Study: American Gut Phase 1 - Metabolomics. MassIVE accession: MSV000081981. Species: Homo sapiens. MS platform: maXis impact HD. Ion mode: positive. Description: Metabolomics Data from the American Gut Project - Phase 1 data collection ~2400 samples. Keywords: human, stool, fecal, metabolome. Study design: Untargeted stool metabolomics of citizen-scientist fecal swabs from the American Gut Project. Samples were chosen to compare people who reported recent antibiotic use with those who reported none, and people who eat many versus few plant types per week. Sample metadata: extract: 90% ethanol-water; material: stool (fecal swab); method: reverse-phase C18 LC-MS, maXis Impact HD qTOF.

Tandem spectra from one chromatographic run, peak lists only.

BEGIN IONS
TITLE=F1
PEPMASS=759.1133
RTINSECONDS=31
622.0297 100
138.0909 36
121.0644 24
623.0334 17
540.0022 5
139.0938 3
477.9910 3
289.9484 3
624.0287 3
245.9385 2
END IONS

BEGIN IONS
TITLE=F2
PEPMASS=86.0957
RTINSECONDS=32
86.0956 100
74.9128 5
END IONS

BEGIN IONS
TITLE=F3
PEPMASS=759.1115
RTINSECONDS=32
622.0276 100
138.0907 47
121.0643 27
623.0331 15
540.0031 7
139.0937 5
558.0130 5
331.9489 3
393.9701 3
122.0667 2
624.0363 2
END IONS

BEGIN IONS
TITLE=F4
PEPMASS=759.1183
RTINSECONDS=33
622.0287 100
138.0910 43
121.0640 28
623.0301 17
540.0084 9
139.0939 6
477.9892 4
558.0121 3
624.0260 2
269.9344 2
END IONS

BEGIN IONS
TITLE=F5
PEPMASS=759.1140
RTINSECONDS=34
622.0291 100
138.0903 40
121.0636 28
623.0284 13
540.0074 5
624.0364 3
122.0685 3
139.0950 2
END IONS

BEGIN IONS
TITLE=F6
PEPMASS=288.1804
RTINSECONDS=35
121.0636 100
138.0921 56
132.0995 22
86.0638 11
227.2213 11
138.0709 10
198.0749 9
130.0793 9
218.9959 9
243.1419 9
187.0635 8
179.9940 7
154.9376 7
244.0488 7
122.0687 7
157.0912 6
86.0142 6
145.8521 6
185.8105 6
208.0662 6
224.1095 6
246.9123 6
END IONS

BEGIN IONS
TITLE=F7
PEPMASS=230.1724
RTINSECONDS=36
100.0749 100
219.0303 38
201.0163 29
171.1474 18
211.0044 18
115.0338 16
166.0419 16
183.0875 15
127.9755 15
131.1139 15
113.0262 14
212.0969 13
213.1557 13
84.9585 13
180.2107 11
184.1246 11
187.8834 11
213.0958 11
128.1063 10
188.1717 9
211.0753 9
END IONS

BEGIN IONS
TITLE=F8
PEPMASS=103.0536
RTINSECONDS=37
103.0545 100
77.0389 9
END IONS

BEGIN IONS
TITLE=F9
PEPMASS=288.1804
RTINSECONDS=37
138.0920 100
121.0645 67
122.0641 13
97.1022 10
151.0096 9
269.0714 9
139.0973 8
176.9427 7
126.1680 7
140.0675 7
254.0772 7
155.9757 6
146.0288 6
272.0758 6
141.8497 5
199.0228 5
93.0656 5
180.0659 5
265.8988 5
140.9736 5
219.0557 5
END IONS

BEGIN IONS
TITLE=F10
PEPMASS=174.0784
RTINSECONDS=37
174.0800 100
150.0127 98
155.0468 31
112.0265 24
129.0735 17
163.0131 17
164.0308 16
168.1395 16
124.1330 15
104.0064 14
108.9635 11
END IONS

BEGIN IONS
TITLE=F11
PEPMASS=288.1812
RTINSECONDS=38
138.0899 100
121.0635 100
139.0950 11
217.0502 11
186.9392 10
122.9643 8
140.0489 8
174.9611 8
230.0877 8
255.0862 8
271.0781 7
151.0655 7
153.0875 7
279.0331 7
227.1086 6
243.0670 6
238.0577 6
192.9714 6
197.0829 6
211.0293 6
286.1645 6
84.0809 6
END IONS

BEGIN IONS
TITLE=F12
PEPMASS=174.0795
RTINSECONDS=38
174.0832 100
115.0746 32
146.0746 32
171.8726 31
123.0303 30
131.9269 27
161.0322 25
117.0508 25
156.1408 23
156.1758 22
139.0797 21
150.0150 21
133.9943 19
148.9126 18
168.0651 18
END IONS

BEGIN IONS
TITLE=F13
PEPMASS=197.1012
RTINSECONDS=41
96.0436 100
101.0592 45
97.0491 16
197.1012 16
173.0644 14
124.8789 8
83.0482 8
121.0626 8
138.9517 8
177.0176 7
104.1191 6
101.0434 6
END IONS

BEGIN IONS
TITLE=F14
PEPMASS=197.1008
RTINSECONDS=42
96.0442 100
101.0579 57
197.1006 36
83.0479 36
109.0206 13
136.0720 12
152.0676 10
84.0537 9
142.9150 8
110.0090 8
174.9741 8
143.1238 6
121.0608 5
152.0303 5
END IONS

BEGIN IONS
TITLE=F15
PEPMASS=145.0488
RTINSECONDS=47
145.0527 100
126.0370 95
112.0218 76
130.0129 50
113.0287 32
125.9863 30
84.9580 28
122.0197 25
END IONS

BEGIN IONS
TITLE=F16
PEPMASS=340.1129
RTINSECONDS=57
340.1156 100
120.0863 13
294.1838 13
155.0664 10
166.0855 7
229.9194 7
158.9284 7
133.9946 7
213.9632 7
205.0030 6
244.1013 6
338.1766 6
188.0199 6
315.8796 6
98.0716 6
139.9903 6
153.0193 6
227.7696 6
278.2892 6
300.8984 6
306.9417 6
312.3155 6
END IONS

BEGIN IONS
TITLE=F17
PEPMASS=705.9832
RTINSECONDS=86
644.0135 100
705.9763 46
643.9540 15
645.0393 14
402.8770 13
562.0083 12
582.0241 12
603.0227 11
275.9558 10
371.0645 10
513.9326 10
120.9796 10
398.2750 10
643.9073 10
80.9485 9
254.9248 9
359.9897 9
517.0491 9
704.0873 9
584.0131 8
602.0238 8
361.9633 8
END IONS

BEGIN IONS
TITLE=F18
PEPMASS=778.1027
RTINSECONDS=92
157.0826 100
412.9336 18
546.0073 12
400.0387 11
690.9874 11
156.0565 10
644.0070 10
187.1219 10
197.1307 10
333.2781 10
373.8584 10
492.0475 10
695.9528 9
413.9682 9
78.0852 8
248.8324 7
262.9081 7
435.9755 7
592.4281 7
628.6151 7
162.0406 7
562.0106 7
END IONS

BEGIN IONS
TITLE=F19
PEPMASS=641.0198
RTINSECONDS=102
477.9680 100
518.0012 95
426.4203 85
463.5456 80
126.0542 76
601.0414 71
615.0742 68
332.9256 66
222.9218 61
399.1422 61
212.9130 59
395.9698 59
187.1206 54
348.8711 54
136.0125 51
172.8834 51
210.8561 51
252.9947 51
341.3776 51
342.1948 51
393.4485 51
402.8419 51
END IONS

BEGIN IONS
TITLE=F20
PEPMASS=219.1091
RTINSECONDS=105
217.1044 100
219.1113 79
211.9588 43
137.9634 41
199.0546 41
200.0003 40
87.0420 38
149.0131 38
162.1080 35
75.0821 32
130.9998 32
139.9834 32
213.0116 32
154.0920 31
166.1709 31
168.9181 31
177.0052 31
190.9721 31
194.1077 31
192.0397 29
END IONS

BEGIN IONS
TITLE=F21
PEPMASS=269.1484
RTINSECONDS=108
269.1476 100
136.0628 20
169.0995 16
83.0887 10
247.0005 9
231.0024 9
188.9981 8
215.1417 8
256.9497 8
126.0533 6
222.9213 6
253.0185 6
192.2021 6
194.8749 6
195.0249 6
237.1705 6
238.8950 6
251.7894 6
127.1174 5
134.9450 5
153.0834 5
224.1050 5
END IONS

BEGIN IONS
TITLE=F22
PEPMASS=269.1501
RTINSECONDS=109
269.1491 100
169.0980 39
207.1277 14
252.1963 11
227.0143 9
101.0648 7
183.1155 6
245.9516 6
175.0178 6
175.8187 6
224.7953 6
164.8053 5
209.0647 5
256.0673 5
165.0452 5
263.0362 5
END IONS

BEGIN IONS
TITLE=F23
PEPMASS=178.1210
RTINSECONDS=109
178.1227 100
119.0499 21
130.0162 9
158.9586 6
130.9632 5
173.1398 5
126.0040 5
145.1878 5
147.9881 5
149.9395 4
153.9516 4
118.0279 4
END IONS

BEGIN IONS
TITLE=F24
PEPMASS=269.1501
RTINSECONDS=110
269.1461 100
169.0955 12
228.9391 6
138.0909 6
183.1183 6
249.1196 6
232.1189 6
161.0470 5
247.0064 5
238.0477 5
168.1144 4
223.1044 4
101.0598 4
143.0753 4
168.2030 4
188.8618 4
229.8250 4
243.0355 4
249.3091 4
251.1080 3
119.0459 3
178.0387 3
END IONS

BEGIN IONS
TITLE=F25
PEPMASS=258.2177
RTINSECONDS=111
258.2189 100
242.1022 12
89.0568 10
100.0739 10
143.0585 9
235.0439 8
114.0902 7
159.1471 7
172.9687 7
240.0853 7
240.2329 7
160.0939 6
142.1251 6
216.0556 6
190.0548 6
197.8580 6
END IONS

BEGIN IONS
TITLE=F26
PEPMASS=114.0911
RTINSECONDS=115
114.0895 100
90.9466 13
108.9572 7
108.9399 7
END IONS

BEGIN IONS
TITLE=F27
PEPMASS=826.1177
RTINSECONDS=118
622.0304 100
623.0164 33
205.0938 20
146.0618 18
188.0728 17
540.0224 16
624.0470 12
383.0911 11
758.9955 11
623.2990 11
499.0939 10
477.0883 9
681.8323 9
499.7105 9
158.1258 8
206.1001 8
331.0909 8
374.9033 8
429.2173 8
488.5653 8
644.0162 8
315.0097 8
END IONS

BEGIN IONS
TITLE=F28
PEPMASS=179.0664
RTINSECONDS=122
119.0489 100
125.0709 15
162.1251 15
121.0626 14
139.1536 14
179.0636 13
END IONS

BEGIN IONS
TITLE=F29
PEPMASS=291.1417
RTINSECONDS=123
291.1400 100
272.1274 16
232.0589 9
86.0964 9
246.1423 8
101.0586 7
261.1483 7
285.1519 7
207.0790 7
248.1065 7
183.0288 7
269.0814 7
132.1002 6
137.0593 6
189.0720 6
289.1105 6
140.0701 6
186.0531 6
256.9413 6
193.9581 5
209.0758 5
210.8858 5
END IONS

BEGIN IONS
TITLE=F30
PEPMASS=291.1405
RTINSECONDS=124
291.1378 100
158.1176 20
289.1843 20
272.0361 12
170.0460 10
134.0562 10
162.0526 9
234.0153 9
272.2408 8
260.0873 8
174.0872 8
259.0133 8
289.1525 7
246.1140 7
289.0951 7
79.8933 6
102.9412 6
111.9979 6
112.9226 6
202.8688 6
190.0637 5
191.0819 5
END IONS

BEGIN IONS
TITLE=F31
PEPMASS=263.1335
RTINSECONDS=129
261.1290 100
263.1340 33
END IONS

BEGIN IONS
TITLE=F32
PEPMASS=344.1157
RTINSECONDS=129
237.0588 100
326.1065 45
181.0881 28
344.1180 12
207.0105 12
205.0888 11
206.0774 11
238.0609 11
222.0289 10
239.0743 10
285.1352 9
269.2731 8
221.0975 8
175.0736 8
152.0404 7
239.0513 7
216.0526 7
284.1241 7
179.0122 7
182.0860 7
141.0016 6
204.0240 6
END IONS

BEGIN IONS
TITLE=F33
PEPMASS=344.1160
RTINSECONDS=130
237.0577 100
326.1027 19
181.0832 11
238.0589 9
196.0535 8
225.0525 7
193.0297 6
190.0657 6
205.0746 6
194.0350 5
206.0935 5
207.1017 5
207.0117 4
221.1013 4
194.0845 4
179.0198 4
208.1089 4
221.0248 4
342.0790 4
284.1318 4
342.1040 4
239.0514 3
END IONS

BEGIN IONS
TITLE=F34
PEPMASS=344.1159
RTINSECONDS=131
237.0580 100
326.1080 20
194.0364 13
238.0627 11
344.1151 10
205.0864 10
190.0620 8
181.0853 7
327.1027 7
207.0105 5
221.0727 5
239.0650 5
314.1033 4
189.0652 4
342.1302 4
208.0577 4
225.0666 4
204.0164 3
220.0435 3
342.1861 3
197.0182 3
328.2162 3
END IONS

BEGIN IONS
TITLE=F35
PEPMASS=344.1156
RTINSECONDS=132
237.0577 100
238.0585 18
326.0976 12
181.0844 12
295.0815 8
176.0798 7
221.0606 7
163.0755 7
302.9712 7
225.0646 7
204.0298 6
169.0766 5
205.0865 5
206.0925 5
260.1468 5
148.0512 5
190.0611 5
222.0372 5
207.0175 4
257.0901 4
234.0530 4
251.0735 4
END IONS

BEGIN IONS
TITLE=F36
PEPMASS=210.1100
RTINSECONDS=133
210.1118 100
194.0771 15
105.0645 10
121.0980 9
182.1240 8
181.0358 7
201.7890 7
164.0654 7
142.0830 6
143.9729 6
155.0334 6
195.0673 5
END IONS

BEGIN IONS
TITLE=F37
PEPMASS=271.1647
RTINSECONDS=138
253.0968 100
167.0727 95
153.1005 86
142.0693 74
146.0944 70
86.0928 67
166.0716 67
108.0806 65
135.0792 65
156.0959 65
164.7966 65
233.0629 65
181.0952 63
141.0442 58
253.2064 58
227.0011 56
249.0554 54
188.1005 51
204.0846 51
230.9924 51
250.0198 51
75.0383 49
END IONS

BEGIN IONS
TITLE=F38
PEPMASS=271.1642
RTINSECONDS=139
271.1645 100
154.0846 10
228.0692 6
84.0721 5
161.9257 5
167.1249 5
211.1280 5
239.0707 5
253.1264 5
235.1310 5
146.0105 4
149.1043 4
161.1989 4
180.0997 4
190.1760 4
91.9529 4
151.1461 4
158.0946 4
128.1078 4
241.0743 4
113.9455 3
136.0760 3
END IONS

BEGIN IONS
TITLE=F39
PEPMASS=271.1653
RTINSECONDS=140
271.1636 100
108.0398 11
118.9994 9
186.0859 9
235.1315 9
122.8405 8
163.0125 8
254.1745 8
269.1467 8
117.9534 7
114.0888 7
119.0860 7
152.0289 7
133.0722 7
145.0053 7
179.0513 7
200.0674 7
235.7721 7
171.1144 6
171.0336 6
202.0749 6
250.0370 6
END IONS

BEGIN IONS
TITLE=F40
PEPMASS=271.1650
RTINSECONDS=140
271.1654 100
116.0888 11
126.0628 11
254.0335 10
185.9942 10
172.0585 9
206.0717 9
224.1329 9
124.9517 9
107.0414 8
190.8835 8
245.0548 8
128.1447 8
222.0145 8
216.8862 7
269.0646 7
157.0990 7
211.0786 7
264.1200 6
215.0292 6
230.1239 6
END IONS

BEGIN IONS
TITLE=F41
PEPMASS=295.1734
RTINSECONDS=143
195.1093 100
158.1188 75
293.1511 66
177.0531 65
133.0793 56
129.0571 53
136.0687 52
205.1290 47
223.1384 39
185.0906 38
231.1085 38
230.0993 34
277.1285 34
138.9645 32
170.0931 32
207.1400 32
151.1191 31
259.7926 29
277.1622 29
81.8879 27
123.0222 27
177.9637 27
END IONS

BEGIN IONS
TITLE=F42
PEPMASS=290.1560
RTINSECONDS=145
121.0641 100
169.0977 68
279.1339 34
158.1172 27
193.0694 27
266.0209 26
288.1806 26
175.0541 25
150.9900 23
221.0654 21
158.0478 19
169.0068 19
176.0853 19
125.0892 17
261.0926 17
196.9233 16
145.0638 16
243.0249 15
94.0707 15
134.0456 15
167.0742 15
189.0536 15
END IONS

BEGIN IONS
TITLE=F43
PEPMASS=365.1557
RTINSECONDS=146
363.1625 100
365.1554 79
305.1542 6
147.0100 4
226.0634 3
231.0400 3
319.1306 3
81.0328 3
357.7928 3
196.9985 2
198.0540 2
299.1059 2
163.1228 2
261.1264 2
211.0723 2
232.1102 2
320.1925 2
250.0936 2
97.0259 2
263.1174 2
278.0929 2
END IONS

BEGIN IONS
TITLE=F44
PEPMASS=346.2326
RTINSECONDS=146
327.2004 100
133.0854 43
89.0590 42
328.2045 31
177.1105 18
344.2275 7
221.1365 5
329.2079 5
283.1748 5
134.0890 4
90.0627 4
239.1484 3
195.1225 2
178.1134 2
END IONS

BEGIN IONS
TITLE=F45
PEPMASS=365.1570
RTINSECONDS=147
363.1630 100
365.1581 30
305.1550 11
363.0997 2
227.9852 2
END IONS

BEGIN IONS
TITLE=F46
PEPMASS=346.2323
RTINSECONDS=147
327.2014 100
89.0589 47
133.0856 38
328.2039 28
177.1119 19
344.2300 6
221.1373 6
329.2071 5
239.1488 4
134.0885 3
283.1740 3
90.0618 2
END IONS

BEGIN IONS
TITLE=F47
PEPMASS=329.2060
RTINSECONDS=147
133.0854 100
327.1996 81
89.0590 71
177.1120 35
134.0895 8
221.1357 8
283.1715 6
239.1482 5
178.1139 4
90.0621 4
329.2082 4
195.1214 2
91.0762 2
107.0693 2
END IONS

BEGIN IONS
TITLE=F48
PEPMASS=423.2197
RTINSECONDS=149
423.2189 100
421.2366 19
421.1777 14
331.1448 12
265.1055 11
420.2403 10
247.0819 9
178.1140 8
184.8634 8
213.0567 8
186.0157 7
195.0779 7
134.8429 7
157.1737 7
176.0284 7
296.0176 7
380.0725 6
401.9760 6
309.1568 6
197.1319 6
215.0976 6
332.2180 6
END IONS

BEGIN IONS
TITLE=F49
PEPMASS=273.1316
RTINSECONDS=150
273.1289 100
261.0725 15
202.0581 14
228.1189 11
181.0807 10
203.9723 10
210.0584 9
214.1442 9
271.2235 8
155.1159 8
186.0937 8
169.1083 8
243.0276 8
175.1190 7
254.2528 7
219.0804 7
128.0681 7
155.0890 6
153.9652 6
178.1056 6
182.0389 6
END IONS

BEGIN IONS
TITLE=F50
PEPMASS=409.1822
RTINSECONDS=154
409.1830 100
407.1882 43
294.2079 3
371.3416 2
332.0758 2
374.1696 2
337.1472 2
365.1360 2
125.9147 2
244.1450 2
185.1171 2
363.1646 2
388.2270 2
117.0566 2
254.1686 1
325.0077 1
126.0917 1
371.0712 1
193.0922 1
247.9366 1
207.0519 1
305.1594 1
END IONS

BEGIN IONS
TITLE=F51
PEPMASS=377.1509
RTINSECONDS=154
377.1467 100
243.0888 27
244.0912 13
375.2083 9
231.0626 8
323.6538 8
216.0790 8
217.0869 7
137.0590 7
122.1046 6
103.0083 6
131.0506 6
352.9521 6
119.0412 5
341.1034 5
123.0840 5
358.0872 5
84.9599 5
172.0856 5
198.0707 5
201.0819 4
238.1291 4
END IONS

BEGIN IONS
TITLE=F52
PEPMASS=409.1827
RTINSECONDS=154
407.1893 100
409.1833 96
349.1803 9
407.1301 3
END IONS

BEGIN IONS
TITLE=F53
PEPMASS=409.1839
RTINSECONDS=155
407.1887 100
409.1826 20
349.1821 12
350.1892 2
END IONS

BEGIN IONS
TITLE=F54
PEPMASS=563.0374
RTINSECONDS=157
293.0155 100
294.0148 15
295.0070 12
481.2643 12
311.0235 6
271.0249 3
156.0113 2
222.0775 2
482.2598 2
END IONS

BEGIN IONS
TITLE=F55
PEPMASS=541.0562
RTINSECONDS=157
271.0321 100
156.0112 49
273.0277 13
272.0281 6
157.0145 4
108.0436 4
271.1147 2
158.0035 2
END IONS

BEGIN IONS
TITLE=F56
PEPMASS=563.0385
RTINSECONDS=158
293.0128 100
295.0070 15
294.0126 13
311.0228 6
481.2556 4
244.1194 3
368.1523 2
91.0582 2
253.9926 2
483.2572 2
268.2149 2
END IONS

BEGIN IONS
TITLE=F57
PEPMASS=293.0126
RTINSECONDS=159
293.0151 100
90.9687 5
277.0592 5
148.1099 5
171.0551 5
109.1039 5
127.0785 5
243.1465 5
213.2189 5
124.9926 4
187.8816 4
173.0721 4
232.1082 4
248.0662 4
228.1360 4
229.1397 3
230.7526 3
END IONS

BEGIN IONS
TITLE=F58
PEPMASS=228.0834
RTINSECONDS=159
199.0856 100
181.0755 59
209.0701 23
154.0648 23
228.0835 21
200.0893 13
182.0781 7
180.0657 4
179.0582 3
155.0584 3
205.1252 2
END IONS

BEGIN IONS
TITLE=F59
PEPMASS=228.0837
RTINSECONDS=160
199.0853 100
181.0743 48
209.0694 20
228.0817 14
183.0765 7
200.0906 7
205.0918 6
154.0636 6
210.0719 6
207.0574 6
182.0791 5
114.9725 4
189.0402 4
79.0548 4
139.0480 3
127.0565 3
82.0239 3
89.0600 3
128.0384 3
183.0262 3
208.0575 3
98.0612 3
END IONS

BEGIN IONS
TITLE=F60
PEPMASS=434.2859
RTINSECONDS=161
415.2538 100
133.0851 36
432.2798 31
89.0591 27
416.2557 24
177.1115 21
221.1364 7
417.2580 6
371.2248 4
327.2024 4
265.1643 3
134.0892 2
END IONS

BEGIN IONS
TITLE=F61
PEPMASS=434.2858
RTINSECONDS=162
415.2533 100
133.0851 36
432.2794 34
89.0592 25
416.2571 23
177.1114 20
221.1378 7
417.2603 5
371.2271 4
327.2003 4
265.1638 3
END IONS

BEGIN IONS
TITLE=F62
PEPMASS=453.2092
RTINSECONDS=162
453.2114 100
451.2138 43
394.2220 2
293.1438 2
291.0842 2
137.0460 2
162.2114 2
367.1442 2
435.5357 2
198.0794 2
369.1552 2
394.1743 2
344.7493 2
399.1442 2
393.1669 1
165.0740 1
327.8365 1
181.0398 1
287.0819 1
300.1099 1
439.1575 1
245.1193 1
END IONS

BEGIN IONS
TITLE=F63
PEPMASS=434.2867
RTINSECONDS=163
415.2535 100
432.2808 35
133.0851 33
89.0592 27
416.2575 24
177.1114 19
221.1371 7
417.2593 6
134.0887 4
371.2255 3
327.2005 3
265.1646 3
434.2864 2
END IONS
